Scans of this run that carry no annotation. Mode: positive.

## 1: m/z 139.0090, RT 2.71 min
65.0379 21
65.0425 21
80.9630 4
89.0438 8
93.0332 54
94.0274 63
94.0341 19
94.0417 11
95.0679 6
121.0287 100
121.0371 18
124.9989 6

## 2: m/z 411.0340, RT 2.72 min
110.9851 4
112.9944 4
115.0071 64
129.0325 6
143.0017 34
144.9827 7
160.9924 16
168.9782 8
168.9862 7
169.0195 14
186.9948 11
201.0444 58
201.0559 17
204.9797 40
245.0347 100
366.2655 5

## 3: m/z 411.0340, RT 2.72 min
110.9775 11
115.0079 96
143.0001 23
143.0083 19
160.9887 10
160.9962 8
168.9815 12
168.9928 8
186.9884 12
199.0281 4
201.0453 48
204.9807 38
245.0336 100
277.1253 7

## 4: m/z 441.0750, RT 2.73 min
119.0272 100
119.0354 17
145.0736 17
173.0375 13
177.0655 45
177.0774 65
192.0399 38
193.0484 33
209.0096 15
217.0344 63
276.0707 15
290.1591 15
355.0995 35
365.0756 14
397.1100 83
410.0884 15
422.1223 21
424.2565 15

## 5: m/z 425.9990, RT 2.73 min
113.9744 10
129.9726 10
141.9738 31
144.9940 15
157.9705 17
158.0004 34
158.0096 39
158.9731 37
160.9525 28
170.9773 16
185.9970 54
186.0104 11
186.9634 16
186.9729 13
193.9688 19
202.9613 10
259.9983 100
261.0044 58

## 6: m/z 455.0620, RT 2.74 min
110.9741 12
115.0044 11
115.0116 7
140.0387 5
154.9627 24
187.0278 22
187.0386 7
198.1262 5
213.0070 100
231.0182 55
231.0264 23
231.0489 10
231.9542 5
249.0240 7
289.0522 10
289.0621 17
296.0957 5
412.0913 7

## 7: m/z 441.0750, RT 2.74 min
96.0020 12
119.0286 100
157.0534 11
177.0691 50
192.0330 22
192.0413 25
193.0431 26
193.0565 18
217.0231 12
217.0321 14
218.0340 14
275.0707 12
275.0826 12
337.0937 11
355.1046 34
397.1020 67
397.1194 56
398.1165 19

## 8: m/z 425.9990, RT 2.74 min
129.9738 22
141.9711 30
143.9859 18
155.9893 18
157.9698 32
158.0057 100
158.9723 56
158.9787 31
160.9573 38
170.9701 19
170.9806 17
185.9967 58
186.9701 24
193.9694 23
202.9697 27
259.9998 82
261.0058 65
274.9653 19

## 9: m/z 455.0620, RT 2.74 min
110.9755 6
112.1114 6
115.0092 6
133.0175 5
133.0260 10
154.9587 9
154.9685 11
185.0200 6
187.0260 11
187.0360 14
191.0619 9
213.0101 100
231.0197 58
231.0492 7
249.0330 22
289.0631 20
289.0758 6
437.1511 5

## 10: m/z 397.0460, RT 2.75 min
115.0406 54
119.0245 26
129.0117 29
129.0213 27
142.9905 56
143.0002 27
145.0068 76
145.0173 29
159.0530 31
159.0612 49
163.0146 21
171.0332 25
185.0451 24
203.0536 43
231.0394 100
231.0547 79
294.0281 26
343.0176 21

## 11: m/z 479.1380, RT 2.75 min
99.0347 8
153.0402 6
171.0511 36
175.0825 7
215.0384 29
215.0475 27
216.0439 6
219.0514 6
226.1429 9
229.0556 15
244.1534 20
256.0646 5
262.1766 5
273.0818 100
273.0949 43
274.0905 30
274.1010 7
357.0266 5

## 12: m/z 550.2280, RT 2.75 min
101.0310 5
145.0497 5
162.0363 8
193.9680 100
226.1421 11
235.9590 7
237.0207 7
237.9527 42
273.0934 9
388.1950 9
391.1289 31
413.2845 7
477.2160 6
514.2458 8
524.2193 6
532.2120 6
532.2471 83
533.2423 17

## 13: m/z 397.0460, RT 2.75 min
115.0418 17
119.0272 17
119.0342 21
130.9967 34
137.0281 15
142.9910 19
145.0026 23
145.0104 45
147.0093 17
159.0569 35
159.0631 13
163.0175 35
173.0027 12
191.0095 19
191.0238 14
203.0546 21
231.0478 100
295.0302 14

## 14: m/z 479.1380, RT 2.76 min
99.0312 8
158.0479 10
169.0430 9
171.0509 21
175.0771 8
175.0858 17
215.0430 47
244.1538 15
244.1624 14
273.0808 100
274.0821 29
274.0921 12
305.0807 8
350.0928 9
381.1288 9
418.1815 10
435.2780 10
462.2015 20

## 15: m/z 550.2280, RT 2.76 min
145.0558 9
191.9713 22
193.9675 100
219.9954 7
226.1415 6
226.1510 7
229.0742 6
237.9507 13
237.9600 41
300.0312 6
341.9882 9
389.9515 7
391.1258 28
444.2095 7
466.8470 9
532.2413 75
533.2346 6
550.2330 9

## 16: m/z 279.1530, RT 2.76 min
72.0455 25
130.0862 30
146.0623 6
173.0530 4
201.0466 100
202.0492 5

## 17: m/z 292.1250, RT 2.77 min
118.0640 10
146.0616 100
147.0600 5
164.0677 5
164.0768 5
192.0654 58
210.0737 18
210.0846 16
211.0813 4

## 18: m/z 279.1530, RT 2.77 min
72.0462 28
130.0875 45
146.0658 7
173.0532 4
201.0467 100
202.0475 8

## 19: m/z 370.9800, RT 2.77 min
114.0989 13
129.1058 12
139.0800 10
140.0765 12
148.1114 10
153.0735 12
160.9925 58
163.0399 14
174.1622 18
204.9831 100
225.0665 14
225.0903 10
231.1117 11
243.1307 13
249.1694 31
253.0967 11
272.0230 14
353.1409 15

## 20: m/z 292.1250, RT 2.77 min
118.0652 7
146.0619 100
164.0697 6
192.0672 53
210.0777 25

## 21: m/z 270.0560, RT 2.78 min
88.9988 11
107.0060 9
107.0134 14
110.9739 11
110.9817 11
112.0812 18
116.0116 100
116.0191 17
117.0156 10
138.1318 12
145.0114 36
151.0900 8
154.9668 59
156.1071 8
210.1511 7
213.0033 21
226.0953 8
231.0144 10

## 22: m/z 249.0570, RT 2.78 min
106.0621 8
116.0466 12
121.0908 13
132.0469 14
132.0817 10
133.0585 9
134.0621 100
146.0599 54
148.0787 9
149.0233 19
158.0616 10
160.1094 11
162.0552 53
162.1316 12
167.0770 11
167.0863 10
175.0840 10
185.0816 9

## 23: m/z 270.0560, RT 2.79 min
80.0550 8
88.9959 9
93.9917 14
99.0500 10
107.0107 21
110.9738 28
111.0435 8
112.0795 10
115.0119 10
116.0121 100
145.0123 25
154.9644 34
167.1223 8
172.9822 8
187.0243 9
210.1550 14
213.0086 29
231.0186 19

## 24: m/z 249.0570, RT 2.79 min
106.0641 39
110.9789 35
116.0480 29
121.0832 23
122.0587 27
132.0439 24
134.0613 90
146.0611 100
149.0258 59
158.0577 41
158.0663 31
160.0750 30
162.0554 75
162.0657 22
167.0805 29
168.0631 34
168.0857 22
204.1378 25

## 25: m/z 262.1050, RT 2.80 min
98.0935 36
105.0336 44
105.0400 27
112.1121 91
113.0230 29
121.1022 26
128.0650 44
131.9653 46
152.9646 68
162.0992 55
175.0169 38
176.0612 28
176.0753 54
180.0659 61
180.9577 100
181.0617 51
188.0805 36
201.0804 37

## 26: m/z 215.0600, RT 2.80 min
71.0095 17
71.0144 15
83.0479 15
83.0893 10
85.0266 11
85.0306 23
87.0063 11
87.0431 19
93.0336 11
98.0279 10
99.0080 45
111.0420 100
111.0494 86
129.0555 24
138.1290 13
139.0450 11
154.0661 15
169.1098 12

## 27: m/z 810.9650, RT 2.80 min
100.0745 10
128.0818 13
138.0517 17
138.0598 21
170.0811 29
170.0917 44
188.0914 100
189.0926 16
204.0870 17
277.1293 10
392.1926 14
405.1416 16
405.1632 11
421.1418 18
421.1628 28
608.2384 47
609.2307 10
609.2520 13

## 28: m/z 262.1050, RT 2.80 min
85.0331 23
96.0471 24
98.9809 51
99.0493 26
105.0340 88
112.1092 49
117.0428 23
124.9716 41
135.0947 26
147.0559 51
166.1287 24
175.0443 23
175.1393 28
180.0682 48
180.9620 100
200.0793 23
244.1147 26
244.1521 64

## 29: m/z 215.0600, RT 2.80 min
59.0538 7
71.0113 33
71.0165 25
74.0652 6
83.0104 9
83.0479 13
85.0316 16
87.0082 6
87.0436 16
93.0346 11
99.0089 84
111.0418 100
111.0487 90
112.0414 7
112.0497 8
129.0531 35
129.0603 21
197.0737 9

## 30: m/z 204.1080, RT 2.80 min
81.0500 5
122.0606 100
123.0613 6
123.0787 4
130.0713 6
147.0998 4
158.0925 4
159.0551 29

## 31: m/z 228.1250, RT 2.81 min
66.9846 14
82.0358 17
82.0647 60
83.0476 15
83.0853 22
84.0465 12
93.9913 39
96.0443 13
99.0420 11
100.0768 100
110.9767 58
113.0311 13
115.0070 17
128.0685 22
146.0795 26
149.0262 61
154.9643 17
156.0573 16

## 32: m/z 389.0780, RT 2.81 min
140.1096 8
157.0560 21
160.9952 23
162.0180 14
197.0421 8
204.9790 25
215.0535 100
226.1476 8
244.1558 33
273.0924 41
273.1043 34
273.1802 10
285.0598 25
299.1091 19
331.0696 21
371.0994 8
372.1059 9
372.1848 10

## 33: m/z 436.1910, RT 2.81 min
112.1143 5
210.1467 4
210.1546 4
225.1302 5
226.1441 7
228.1613 46
229.1672 4
231.0203 7
244.1660 4
418.2093 100
419.2045 5
419.2191 16

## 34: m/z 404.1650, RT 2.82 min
178.1223 7
215.0889 4
368.1751 14
386.1825 100
387.1899 26

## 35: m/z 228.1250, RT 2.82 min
82.0633 24
83.0903 14
100.0760 100
100.0843 29
101.0574 15
110.9746 35
110.9821 37
112.1111 15
113.1052 20
115.0093 24
128.0659 13
128.0744 28
138.0941 16
141.0937 13
146.0824 37
149.0264 54
152.1088 17
172.1027 18

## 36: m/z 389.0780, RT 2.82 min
110.0677 5
140.0747 7
156.1432 5
160.9934 13
163.0449 8
178.1206 6
204.9820 26
215.0546 100
216.0553 6
244.1524 38
244.1656 7
267.0646 6
273.0966 66
274.1427 5
285.0610 41
299.1093 5
328.1858 7
331.0605 12

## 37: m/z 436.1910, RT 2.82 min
108.0789 7
110.9784 11
154.0928 8
157.0550 7
210.1537 10
213.0161 9
216.0522 6
226.1374 8
228.1624 45
241.0907 9
262.1689 7
287.1443 6
332.0617 10
354.1974 7
355.1167 7
378.1189 8
418.2111 100
419.2168 29

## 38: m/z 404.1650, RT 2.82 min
178.1240 9
193.9644 7
228.1595 4
286.0943 7
368.1845 12
386.1816 100
387.1433 5
387.1923 17

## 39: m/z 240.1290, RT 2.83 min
81.0330 9
83.0861 7
96.0812 100
97.0283 5
103.0551 5
108.0461 31
110.0972 7
124.1128 39
125.1162 11
136.1093 11
136.1175 10
137.0931 5
137.1001 4
165.0952 11
194.1534 11
222.1481 12

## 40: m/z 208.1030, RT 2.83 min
84.9607 12
105.0352 9
108.0443 100
108.0503 32
149.0604 8
150.0201 9

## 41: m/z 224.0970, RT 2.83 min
79.0171 10
97.0295 25
97.9685 5
125.0250 100
143.0824 12
178.1366 6

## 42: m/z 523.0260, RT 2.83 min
165.0138 19
209.0027 100
210.0049 9
295.0311 9
357.0159 17
506.2281 4

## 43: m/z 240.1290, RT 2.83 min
81.0342 11
83.0862 6
96.0817 100
103.0555 4
108.0444 17
110.0976 5
124.1136 39
125.1208 7
136.1139 11
137.0986 8
194.1559 15
222.1445 7
222.1533 6

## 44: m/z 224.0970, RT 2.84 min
79.0195 8
97.0309 24
97.9686 10
106.0664 9
125.0239 100
137.9662 7
143.0807 15
178.0520 4

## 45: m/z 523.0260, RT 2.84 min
165.0129 18
209.0034 100
210.0075 7
273.0867 5
295.0309 7
357.0237 18

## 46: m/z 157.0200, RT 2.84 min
53.0008 32
71.0135 49
71.0173 16
72.9863 7
80.9960 10
81.0672 6
83.0071 6
84.0175 7
99.0079 92
99.0152 17
111.0439 100
115.0533 12
117.0551 6
128.0518 10
130.0638 16
140.0403 7
141.0552 8
141.0710 12

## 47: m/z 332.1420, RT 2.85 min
85.0571 6
97.0339 6
98.0607 8
116.0793 6
144.0678 8
146.0821 7
153.0611 5
160.9975 11
226.1416 7
232.0790 9
232.1026 7
251.1024 6
260.1065 8
286.1591 6
286.1738 8
314.1613 100
314.2015 7
315.1653 13

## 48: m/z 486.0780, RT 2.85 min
101.0185 8
147.0235 78
147.0331 12
160.0273 4
175.0301 5
175.0394 17
178.0335 100
179.0405 5
215.1446 5
226.1447 5
244.1514 10
257.1392 5
306.0255 5
306.0406 8
411.1286 4
424.1773 5

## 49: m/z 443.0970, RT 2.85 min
166.0455 6
189.0484 10
199.0793 4
231.1064 5
233.0712 42
233.0881 11
270.9575 6
277.0977 100
278.0994 16

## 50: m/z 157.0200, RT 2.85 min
53.0004 27
53.0055 31
53.0106 14
68.0612 10
71.0152 33
80.9859 6
82.0701 8
89.0414 11
99.0084 100
111.0473 63
112.0524 7
115.0595 7
127.0527 15
128.0616 19
128.0720 17
130.0638 8
131.0583 6
141.0693 14

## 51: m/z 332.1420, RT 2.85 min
97.0293 5
112.1075 6
126.0549 8
127.0427 5
128.0679 7
144.0651 9
146.0844 5
148.0813 6
153.9988 6
199.1023 6
204.9837 9
208.1393 5
226.1476 17
227.1408 6
270.1667 5
275.1158 5
314.1617 100
315.1666 14

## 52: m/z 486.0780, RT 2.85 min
101.0174 6
101.0239 12
116.0501 6
147.0246 100
149.0377 13
175.0301 10
175.0367 9
178.0333 100
192.0715 7
214.0149 6
244.0340 6
261.1035 6
279.1215 6
295.0770 8
306.0271 8
306.0397 17
307.0392 11
371.1588 6

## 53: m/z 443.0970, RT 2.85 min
112.1121 5
122.0669 5
145.0157 9
149.1078 7
153.0671 8
171.0567 6
187.1543 6
193.9646 8
199.0734 6
199.0873 10
200.1352 6
213.0616 7
233.0704 23
273.0924 22
277.0975 100
278.0981 9
293.1467 5
426.1782 7

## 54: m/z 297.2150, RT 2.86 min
81.0709 17
100.1093 24
111.0919 30
112.1131 100
119.0872 17
126.0547 31
127.0755 16
138.0511 23
140.0732 19
150.0600 33
152.0714 18
156.0661 55
168.0699 35
198.1456 18
200.0714 43
215.0829 17
222.1504 19
261.1656 16

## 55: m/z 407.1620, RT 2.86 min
86.0625 55
116.1084 99
130.0591 100
156.0363 88
162.0581 82
192.0690 54
210.1533 73
214.0845 81
215.1137 72
215.1488 86
238.1048 53
246.0935 55
264.1309 71
271.2284 58
367.1675 55
389.2098 78
390.1407 72
390.2775 68

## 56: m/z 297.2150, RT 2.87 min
83.0855 10
83.0899 9
98.0621 14
100.1148 9
111.0959 9
112.1113 100
126.0519 15
137.0717 9
138.0544 14
156.0613 22
156.0701 36
168.0668 36
170.0802 11
193.1338 9
198.1517 16
206.1019 11
224.1016 10
255.1533 10

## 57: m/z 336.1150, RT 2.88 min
218.0456 43
236.0563 18
236.0656 5
254.0667 100
255.0739 8
319.1278 7
319.1422 5

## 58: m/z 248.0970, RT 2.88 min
101.0649 4
120.0446 10
121.0785 14
124.0409 8
132.0810 7
145.0141 9
148.0409 4
149.0233 4
165.0400 4
166.0220 4
166.0517 100
167.0542 6
174.1284 6
203.1120 4
231.0271 4

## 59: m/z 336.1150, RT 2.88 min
83.0863 4
118.0634 6
190.0445 4
190.0514 9
190.0608 7
218.0445 61
218.0536 27
219.0369 4
219.0566 4
225.0819 5
236.0576 24
254.0662 100
254.0773 28
255.0687 16
319.1290 14

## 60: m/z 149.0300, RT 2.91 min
77.0389 100
79.0423 10
81.0514 5
90.0361 6
92.0497 11
93.0374 5
94.0702 10
103.0583 10
104.0510 5
105.0292 32
105.0365 64
107.0329 16
108.0436 7
132.0490 5
134.0628 9
134.1010 7
135.0324 14
135.0997 6

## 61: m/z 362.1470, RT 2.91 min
98.0628 8
112.1106 6
126.0557 36
142.1230 6
146.0582 6
177.0652 100
177.0764 17
190.1250 10
205.1074 6
208.1322 13
242.1342 6
244.0868 6
262.0737 9
263.1108 7
305.0854 7
327.1645 7
344.1680 38
345.1847 10

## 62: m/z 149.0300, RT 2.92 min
51.0237 6
65.0335 8
77.0396 100
78.0452 7
78.0499 10
79.0408 28
79.0442 13
79.0563 12
81.0524 8
95.0485 9
95.0546 7
105.0290 20
105.0372 63
105.0699 8
107.0374 53
122.0982 16
130.0332 6
134.0984 13

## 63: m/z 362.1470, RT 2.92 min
108.0456 11
112.1216 6
126.0575 7
144.0626 7
152.0581 6
162.0459 7
177.0661 100
177.0779 16
209.0944 10
235.0538 6
260.1162 7
261.0875 6
262.0722 14
282.0082 6
326.1583 13
344.1637 19
344.1750 9
345.1825 6

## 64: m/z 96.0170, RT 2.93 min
51.0173 4
55.0180 4
67.0343 4
67.0444 18
68.0434 8
68.0520 48
69.0335 4
69.0537 4
76.0146 7
78.0342 100
79.0402 19

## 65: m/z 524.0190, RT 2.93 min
191.9888 10
191.9998 17
193.9659 100
193.9731 40
209.0042 12
224.0002 10
233.1043 9
275.0854 12
275.1002 8
282.0013 9
296.0257 9
300.0007 12
300.0171 23
309.9836 15
345.1841 12
403.1031 12
417.2009 13
516.7455 9

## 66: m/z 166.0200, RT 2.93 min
78.0344 46
78.0418 10
80.0499 31
80.0557 10
84.9608 100
91.0574 10
92.0477 8
107.0571 11
108.0899 9
120.0425 13
121.0769 51
121.0846 14
122.0838 20
122.0968 13
124.0395 22
124.0543 8
140.0510 11
152.0665 17

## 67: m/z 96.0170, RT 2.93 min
53.0052 7
67.0386 8
67.0439 8
68.0514 50
78.0348 100

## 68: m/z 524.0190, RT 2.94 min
136.0423 15
149.9757 14
186.0284 12
191.9948 27
193.9610 48
193.9759 100
237.9608 13
252.0140 19
260.1680 20
274.0829 36
275.0765 30
309.9911 15
314.0785 13
324.9804 23
367.1583 12
437.1525 14
461.1723 12
488.3441 14

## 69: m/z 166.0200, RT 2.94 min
78.0311 6
78.0377 12
80.0496 35
84.9602 100
91.0579 7
107.0617 11
120.0438 6
120.0752 8
121.0779 54
122.0831 11
122.0906 9
124.0426 21
125.0456 6
136.0768 16
141.0713 7
149.0485 8
151.0226 6
152.0607 14

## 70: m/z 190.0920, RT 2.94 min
77.0414 33
77.0461 40
91.0531 28
95.0544 25
106.0709 27
118.0633 57
119.0792 31
132.0764 47
133.0867 49
144.0776 24
147.0471 75
147.0906 55
147.1047 100
148.1127 62
162.0797 26
162.0914 93
162.0997 65
176.0588 31

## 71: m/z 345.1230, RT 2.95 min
81.0480 44
96.0519 24
111.9646 22
112.1130 34
113.9817 30
116.0194 30
130.9828 61
158.0058 24
210.0610 24
226.1366 22
226.1462 29
226.1555 35
242.0391 29
244.1562 100
244.1663 27
287.1218 22
328.1795 28
345.1254 35

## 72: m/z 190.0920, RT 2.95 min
77.0393 60
91.0554 55
95.0476 29
101.0371 28
117.0592 70
118.0655 35
121.0293 31
132.0904 29
134.0594 61
146.1041 53
147.0385 35
147.0998 100
158.0729 43
162.0876 76
162.0952 73
172.0384 34
172.1101 43
176.0566 36

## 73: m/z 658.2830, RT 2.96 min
496.2460 100
497.2495 20

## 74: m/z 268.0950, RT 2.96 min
80.0123 12
96.0483 15
107.0506 22
108.0826 12
110.0720 100
112.1142 30
123.0501 29
129.0402 14
134.0600 14
135.0636 14
149.0666 13
150.0546 20
150.1078 14
169.0148 15
173.1048 21
186.1372 23
186.9914 13
190.9972 12

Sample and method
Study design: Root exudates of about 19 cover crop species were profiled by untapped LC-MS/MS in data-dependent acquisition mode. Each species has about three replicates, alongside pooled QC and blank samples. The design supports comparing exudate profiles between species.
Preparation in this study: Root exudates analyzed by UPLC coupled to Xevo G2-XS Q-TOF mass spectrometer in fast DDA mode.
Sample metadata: run type: pooled QC
Project: CoverCrop RootExudates LCMS/MS DDA
Keywords: cover crops
